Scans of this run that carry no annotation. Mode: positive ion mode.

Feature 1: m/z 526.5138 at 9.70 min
526.5207 999
160.0748 869
508.5092 790
509.5123 389
177.1014 303
284.2928 297
490.5001 272
266.2798 234
509.4243 218
159.0923 183
132.0462 180
161.0790 177
524.4396 171
207.1010 158
264.2632 158
242.2446 152
302.3029 152
195.8414 126
102.0903 117
98.9825 114
96.0896 107
203.1810 101
109.0748 92
319.1611 92
130.0601 89
284.2468 89
134.0602 85
191.1738 85

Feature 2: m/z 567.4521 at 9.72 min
565.4435 999
567.4552 276
282.2799 159
310.3087 96
552.5323 82
565.5630 81
311.2903 50
564.5379 50
564.4763 48
121.1012 47
264.2707 47
284.2905 39
327.3331 38
300.2926 38
326.2552 37
564.3343 32
185.1317 31
485.3766 30
565.3126 28
558.0379 28
547.5517 25
565.0261 25
157.1027 23
420.7969 23
169.0990 23
203.0354 23
251.2323 23
283.2808 23

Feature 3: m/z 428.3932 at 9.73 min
165.0891 999
428.3869 351
149.0959 178
163.1110 151
205.1198 144
164.0794 141
191.1036 129
166.0918 119
261.1837 94
201.1306 84
137.0961 78
176.0816 77
303.2292 75
177.0907 64
219.1373 63
229.1610 54
173.0976 52
401.3457 52
215.1461 51
83.0860 48
122.0735 48
409.4034 48
161.1266 47
85.1007 43
317.2484 43
402.3460 43
426.4010 43
147.1133 41

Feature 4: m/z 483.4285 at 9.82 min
483.4294 999
286.2027 176
481.2659 175
187.1189 135
480.3346 127
480.5391 80
301.2264 66
185.1080 60
354.2905 57
153.1319 52
300.2301 51
199.1229 50
481.3442 50
277.7684 48
353.2895 44
172.0973 42
275.6985 42
441.2046 41
133.0832 38
283.1829 38
90.9786 36
299.2045 36
198.1154 35
200.1252 35
315.2420 35
463.4421 35
186.1120 34
203.1072 32

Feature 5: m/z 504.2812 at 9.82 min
504.2820 999
502.3358 491
457.2836 336
165.0906 284
366.1944 233
312.2942 224
501.3535 215
267.1286 207
267.2691 207
501.3102 189
501.3892 155
501.5201 146

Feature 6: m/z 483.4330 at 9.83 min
483.4314 999
481.2539 301
187.1192 190
286.2073 182
480.3339 142
199.1275 120
98.9853 100
303.1169 82
391.2802 80
466.3600 80
282.2851 71
354.3009 71
186.1127 66
473.7364 64
165.0854 62
481.3253 62
464.4852 60
242.2863 58
480.4411 58
481.3603 58
340.0952 53
342.2448 47
213.1389 44
448.4672 42
480.4958 42
97.0995 40
233.1922 40
437.3559 40

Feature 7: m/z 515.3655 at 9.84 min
256.2690 999
469.3174 672
513.3470 534
177.0649 517
473.2734 482
470.3051 465
264.2679 448
512.4922 431
513.4344 431
513.4603 413
123.1172 396
475.3886 396
283.2724 379
505.3695 344
513.5109 310

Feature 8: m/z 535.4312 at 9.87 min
520.5122 999
264.2682 851
282.2789 452
119.0864 194
252.2692 179
521.5067 174
109.0998 123
265.2718 119
270.2737 119
137.1310 101
256.1085 87
283.2814 80
532.3497 78
321.1637 67
100.0827 65
150.1375 65
256.2649 65
267.9442 63
200.1646 60
270.1449 60
209.1212 58
275.1765 58
210.1434 54
235.2418 54
227.2019 52
237.1662 52
113.1348 51
133.1028 51

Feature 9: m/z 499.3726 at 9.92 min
499.3712 999
133.0215 207
87.0434 199
457.3281 177
497.2640 98
457.2743 93
319.2080 79
256.2201 76
333.2623 66
411.3225 66
287.8165 64
309.2743 54
365.3640 52
497.3472 49
400.2048 44
460.3615 44
496.4711 42

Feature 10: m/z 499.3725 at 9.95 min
499.3711 999
104.9916 153
133.0241 53
457.3385 53
95.0886 30
203.1779 30
439.2849 29
325.2499 27
376.2108 26
203.1248 26
271.1661 25
439.3477 24
256.2263 22
453.3040 22
496.3765 22
458.2615 18
87.0451 18
443.3283 15
492.6914 14

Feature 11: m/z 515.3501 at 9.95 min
515.3539 999
512.5089 85
256.2575 67
513.3354 61
195.0955 57
469.3452 53
445.2116 47
475.3990 47
513.5180 45
399.2865 43
470.3196 43
267.0961 41
469.3052 39
510.5721 37
411.2508 32

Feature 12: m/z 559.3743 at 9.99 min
559.3790 999
87.0453 90
499.3659 88
264.2657 82
98.9871 60
281.1285 60
166.0854 59
541.4149 59
457.2814 56
121.1011 51
124.0923 49
311.2890 49
246.1415 42
145.1011 39
515.3800 39
536.4335 39
375.3048 38
165.1620 36
390.9533 36
411.2733 36
355.2395 34
466.3066 34
470.3084 33
557.4558 33
555.9620 31
513.4144 29
556.3696 28
557.5088 26

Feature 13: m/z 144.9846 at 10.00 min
121.9657 999
131.9610 648
128.0636 53

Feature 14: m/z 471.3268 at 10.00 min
471.3280 999
430.4077 329
165.0915 260
207.1006 182
431.4065 105
149.1033 75
136.0903 71
195.0924 56
133.0831 55
267.1610 55
373.1588 53
119.0835 49
181.0861 47
425.2923 47
407.3556 43
127.1467 40
304.2815 40
351.1617 40
432.3755 36
469.3261 36
468.3437 34
414.3801 32
427.4043 32

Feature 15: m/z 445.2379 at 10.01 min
445.2366 999
443.3409 195
399.2312 99
139.0523 91
442.4264 88
180.1039 78
82.0698 68
267.2097 68
443.4510 65
280.0657 60
342.2013 57
363.3271 57
307.2961 52
371.2406 52
378.3015 44
427.3546 44
443.2849 42

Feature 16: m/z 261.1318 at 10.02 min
80.1090 999
191.9072 475
199.0639 404

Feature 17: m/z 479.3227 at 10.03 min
479.3247 999
98.9846 360
435.3518 139
226.2561 109
151.0693 97
124.9395 94
284.2657 85
361.1626 85
277.2108 82
219.1303 80
227.2006 74
116.9534 68
461.2754 68
116.9915 62
283.2662 59
284.2189 53
311.1331 53

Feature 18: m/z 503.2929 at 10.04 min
501.3910 999
457.2824 644
500.3650 411
318.3112 392
104.9895 289
133.1021 261
346.7239 243
442.3190 243
430.2847 215
305.1352 196
500.3220 196
399.2299 187
345.2230 177
387.2469 168
485.3472 168
458.0070 159
458.2910 149
485.4032 149
501.2930 149

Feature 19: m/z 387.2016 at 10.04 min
387.1987 999
385.2664 209
341.1900 143
327.2094 58
385.0623 56
283.1491 52
371.2380 52
295.1848 50
333.1687 50
248.9946 48
250.9650 46

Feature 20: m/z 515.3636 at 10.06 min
513.3975 999
256.2571 638
327.1943 527
284.1863 430
513.3517 430
228.2307 375
323.8130 347
483.2731 333
513.5149 319
512.2759 305
217.7956 278
495.4262 278
284.3044 264
81.0621 250
512.5006 250
98.0043 236
513.2262 236

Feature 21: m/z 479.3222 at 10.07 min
479.3237 999
311.1322 82
197.0803 70
98.9812 44
165.0747 44
435.3516 44
177.0343 42
460.3920 41
133.0892 39
413.3059 39
476.3006 37
111.0444 34
477.0181 32

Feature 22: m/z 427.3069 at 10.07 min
427.3010 999
425.4476 136
201.1307 114
165.0910 112
425.3574 88
424.4417 78
137.0986 73
303.0021 67
219.0947 60
200.1982 52
358.9577 52
85.9207 48
221.1486 47
372.1700 47
213.1283 45
425.3284 45
265.1374 41
160.1764 39
357.2325 39
301.2924 35
149.0957 34
418.7001 34
175.0712 32

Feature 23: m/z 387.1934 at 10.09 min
387.1977 999
385.2518 359
341.1970 261
385.3620 73
243.0958 64
151.1489 60
259.1314 58
312.2202 51
342.1993 51
242.0669 49
384.6556 44
149.1345 38

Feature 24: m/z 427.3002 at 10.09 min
427.3058 999
165.0871 145
95.0863 117
425.3051 111
87.0543 97
424.3995 95
215.1486 92
273.2596 86
425.2343 81
177.1337 72
233.1475 72
303.2289 72
425.4183 72
90.9466 70
111.0819 67
409.3473 61
381.2935 58
411.2403 56
424.4515 50

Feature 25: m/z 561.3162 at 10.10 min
559.3805 999
559.5115 350
282.2816 136
559.2684 103
264.2621 88
515.3216 88
406.7608 77
397.0173 62
537.9025 61
558.3046 61
310.3124 53
541.4210 51
327.3322 48
515.3643 48
542.9709 48
171.0749 46
553.3197 46
546.5251 44
558.3947 44
124.0864 42
229.1147 42
378.3143 42
284.2959 40
281.2985 38
357.8098 38
257.9101 35
513.3733 35
556.9337 35

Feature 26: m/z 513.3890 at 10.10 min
513.3814 999
161.0565 181
224.2216 128
155.9733 122
493.4712 118
113.0598 115
209.1079 115
274.2758 115
411.2917 108
511.3298 108
510.4394 102
511.4612 92
303.1725 89
339.2957 89
387.8064 85
251.0502 82
471.3098 79
478.1240 79
148.0414 62
510.3593 62
283.2678 59
147.0410 56
327.1993 56
470.3150 56
480.0221 56
511.2468 56
511.3943 56
212.2038 53

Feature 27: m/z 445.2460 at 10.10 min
445.2400 999
443.3371 259
443.2942 168
400.2493 80
442.4048 70
221.1904 63
442.4440 53
99.0770 48
403.9594 42
307.3083 38
334.9584 37
259.1735 35
399.2219 34
377.0627 32
180.0981 31
328.1510 31
380.2934 28
403.3548 28
399.2542 26
377.2577 25
341.1937 23

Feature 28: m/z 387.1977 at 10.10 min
387.1988 999
385.2502 147
385.3577 87
341.1917 66
283.1510 57
107.0865 43
95.0862 40
385.1461 38

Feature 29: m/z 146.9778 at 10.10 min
123.9626 999
133.9585 406
146.9804 326

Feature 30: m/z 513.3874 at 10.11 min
513.3859 999
147.0394 302
510.4025 129
457.3340 121
89.0591 92
339.2962 92
275.0970 79
180.1157 74
240.2063 72
315.1380 72
283.1741 69
511.3886 69
369.2187 64
233.0967 57
469.3062 57
495.3613 57
130.8369 54
357.9035 54
473.2607 52
481.3250 52
511.5292 52
345.1071 49
471.7961 47
283.2593 45
298.8246 45
465.3479 45
511.2970 45
148.0427 42

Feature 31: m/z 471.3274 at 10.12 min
471.3282 999
177.1115 124
173.1152 117
445.1749 107
468.4749 74
469.3847 64
469.4917 55
428.2485 52
468.3754 50
469.3230 50
265.2085 48
469.4390 45
228.8536 43
165.0869 40
426.3324 40

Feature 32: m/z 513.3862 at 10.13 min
513.3854 999
510.3941 232
147.0378 200
511.4071 195
411.3227 175
256.2649 94
117.0957 92
465.4052 90
465.3448 87
252.0952 85
283.2770 76
411.2771 69
175.1306 62
189.0847 60
413.3116 60
284.2668 57
467.3519 57
349.1975 55
130.9681 51
255.8620 51
511.3294 51
510.3391 48
161.0546 46
283.1747 44
511.2473 44
157.1192 39
509.4212 39
499.5240 37

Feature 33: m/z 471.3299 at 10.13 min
471.3272 999
469.3308 92
423.3289 90
468.4945 64
349.1637 59
158.1515 57
469.4457 57
468.4614 55
469.2665 51
469.3952 51
431.4112 48
455.2992 46
468.3505 44
289.1352 37

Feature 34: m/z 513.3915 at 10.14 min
513.3876 999
147.0376 413
469.3177 211
141.1227 164
510.3501 164
97.0759 148
227.2073 148
161.0509 122
447.1684 122
473.3017 105
284.2621 97
242.2837 93
283.2564 93
496.3706 93
327.2012 89
511.3429 84
338.3398 80
470.3488 80
509.9526 80
511.0600 80
467.3810 72

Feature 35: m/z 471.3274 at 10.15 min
471.3248 999
469.3174 134
231.2590 126
230.2500 81
409.9770 76
469.1491 73
227.1992 71
135.0634 68
469.4036 63
165.0934 58
245.1897 51
295.2030 46
451.4583 46
468.3509 40

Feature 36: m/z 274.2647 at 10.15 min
272.2908 999
133.1063 456
102.0893 386
256.2625 351

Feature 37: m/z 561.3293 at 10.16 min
561.3279 999
559.3796 761
559.5110 153
515.3270 64
124.0850 56
243.2095 56
273.1298 54
521.2774 51
247.2352 49
303.2254 47
500.7534 47
117.0934 45
140.0386 45
303.1886 45
558.3571 44
98.9835 42
272.2439 42
377.3569 42
445.2523 40
110.0685 39
282.2836 37
516.2941 37
537.8713 37
186.1818 32
245.1858 32
559.1252 30
559.7026 30
298.2554 29

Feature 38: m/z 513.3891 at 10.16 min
513.3909 999
147.0432 167
511.4044 145
510.3920 109
511.3635 95
469.1895 89
296.9752 84
510.2582 84
510.9497 84
314.2801 81
139.0749 78
240.1442 75
468.4122 75
511.7658 67
98.0941 61
133.0225 61
249.0988 61
256.2606 61
128.1508 53
271.2368 50
160.0743 45
455.1976 45
457.2662 45
469.1260 45
469.3064 45

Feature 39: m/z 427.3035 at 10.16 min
427.3023 999
83.0870 69
274.1336 69
258.2464 66
165.0861 62
163.1110 55
409.1585 53
90.9755 46
357.2734 43
381.2491 43

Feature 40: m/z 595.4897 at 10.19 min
595.4912 999
344.3069 120
525.2838 112
424.2361 107
202.9738 79
190.9941 69
133.0839 66
592.4470 66
593.3772 66
318.1718 64
219.2142 59
97.1011 54
586.5238 54
593.9156 54
251.2343 51
592.3930 51
593.4526 51
299.0605 49
310.3049 49
282.2994 46
593.6017 46
475.4412 41
492.1814 41
521.4456 41

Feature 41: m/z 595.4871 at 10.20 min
595.4944 999
593.4537 145
205.1123 100
282.3043 98
593.3322 80
399.2188 74
264.2677 71
574.5483 71
239.2427 68
430.2686 68
593.5158 65
231.0923 62
555.3321 62
593.5607 62
417.0289 59
256.1314 56
509.2795 56
311.3089 53
473.4059 53
592.4564 53
538.5092 50

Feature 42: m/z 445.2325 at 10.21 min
443.3055 999
443.3322 872
399.2324 722
400.2346 553
151.0712 319
225.1123 308
341.1949 308
442.9598 287
141.0547 266
164.1138 266
229.1249 266
370.3685 266
342.2385 244
382.9539 244
442.3635 244
443.4429 223
442.4109 213
353.2272 202
260.2396 191
371.2924 191
403.2001 170

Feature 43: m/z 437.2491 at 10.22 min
98.9831 999
437.2474 215
100.9868 60
239.1537 59
321.1390 57
377.2569 52
435.2132 45
98.9489 43
236.9941 43
423.2583 42
435.1876 37
85.0973 35
267.1776 35
116.9889 34
168.0693 34
98.9200 31
198.1794 31
235.1515 28
99.0877 25
303.1190 25
433.0527 25

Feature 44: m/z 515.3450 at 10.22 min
513.3890 999
147.0368 319
119.0072 287
177.1167 135
513.2843 135
513.3372 122
512.4973 116
266.2553 110
463.4436 100
513.2450 100
192.0967 97
425.3181 87
469.3231 87
133.0237 84
457.3484 84
257.2144 81
311.2938 81
513.5135 81
149.0440 74
458.3554 74
257.2710 71
510.1306 71
228.0342 64
467.3264 58
412.2549 52

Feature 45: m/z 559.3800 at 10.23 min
559.3836 999
556.3712 201
371.2333 135
81.0701 87
171.1322 76
557.3696 73
557.4250 73
256.2416 71
203.1225 68
87.0414 66
515.3432 66
123.0972 64
253.1339 61
457.2889 59
458.2760 54
557.5025 54
250.0849 52
538.9647 50
553.2629 50
195.1135 47
516.9587 45
557.5554 45
305.1600 40
515.2702 38

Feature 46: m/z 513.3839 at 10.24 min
513.3875 999
411.2708 152
311.1711 123
468.2927 120
133.0280 114
256.2591 111
452.4553 89
510.5697 89
255.2441 85
119.0062 79
177.1833 79
457.8082 79
160.0316 76
397.3292 73
493.2869 73
493.4665 70
510.3562 70
511.3735 70
466.3734 63
510.4130 63
133.0831 60
510.2528 60
467.3578 57

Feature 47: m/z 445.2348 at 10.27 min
445.2407 999
443.3041 209
443.3284 172
399.2317 101
443.4724 96
341.1938 90
118.0880 72
255.1526 64
151.0726 59
189.0855 59
401.2249 57
157.0992 55
291.2209 53
443.2670 53
443.2238 49
144.0916 47
442.9913 45
441.3305 37
150.0500 35
400.2324 35
425.3099 31

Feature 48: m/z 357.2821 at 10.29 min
133.0996 999
211.1500 643
355.2504 586
355.2921 528
355.2237 413
215.1832 402
278.1437 402
136.1227 390
123.0787 322
174.1876 299
203.1616 299
243.2164 299
339.2643 299
221.1423 287
282.3140 287
316.9799 287
229.1866 264
223.1752 253
149.1350 241
163.1470 230
321.2623 218
165.1323 207
247.1736 207
261.1778 207
302.2301 195

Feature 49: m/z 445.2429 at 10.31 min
445.2422 999
443.3307 432
443.3014 219
400.2443 125
399.0191 113
149.0440 88
340.2008 85
311.1608 82
441.4340 82
303.1598 79
261.1318 67
399.2184 64
427.3552 64
443.2566 61
442.3081 55
425.9779 52
439.6676 52

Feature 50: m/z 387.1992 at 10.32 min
387.2000 999
385.2525 269
385.3656 113
385.2827 106
341.1895 87
155.0671 73
265.2220 73
133.0825 64
295.1882 57
148.0936 39

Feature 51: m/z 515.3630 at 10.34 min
515.3563 999
469.3099 115
513.4009 95
512.5057 88
343.1826 86
473.2626 82
502.5298 73
104.9891 68
469.3626 60
512.3479 60
457.3375 53
101.0721 51
193.1206 51
274.2697 51
283.2583 46
471.2101 46
513.2008 40
458.4060 37

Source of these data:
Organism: Homo sapiens
Acquired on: maXis
Study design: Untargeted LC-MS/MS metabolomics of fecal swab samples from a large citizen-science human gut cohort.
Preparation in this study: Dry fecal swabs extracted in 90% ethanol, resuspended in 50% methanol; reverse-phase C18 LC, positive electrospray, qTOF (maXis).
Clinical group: unhealthy (not otherwise specified)
Material: feces
Extract: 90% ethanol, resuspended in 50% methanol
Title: AmericanGut3K dataset
Tags: Fecal
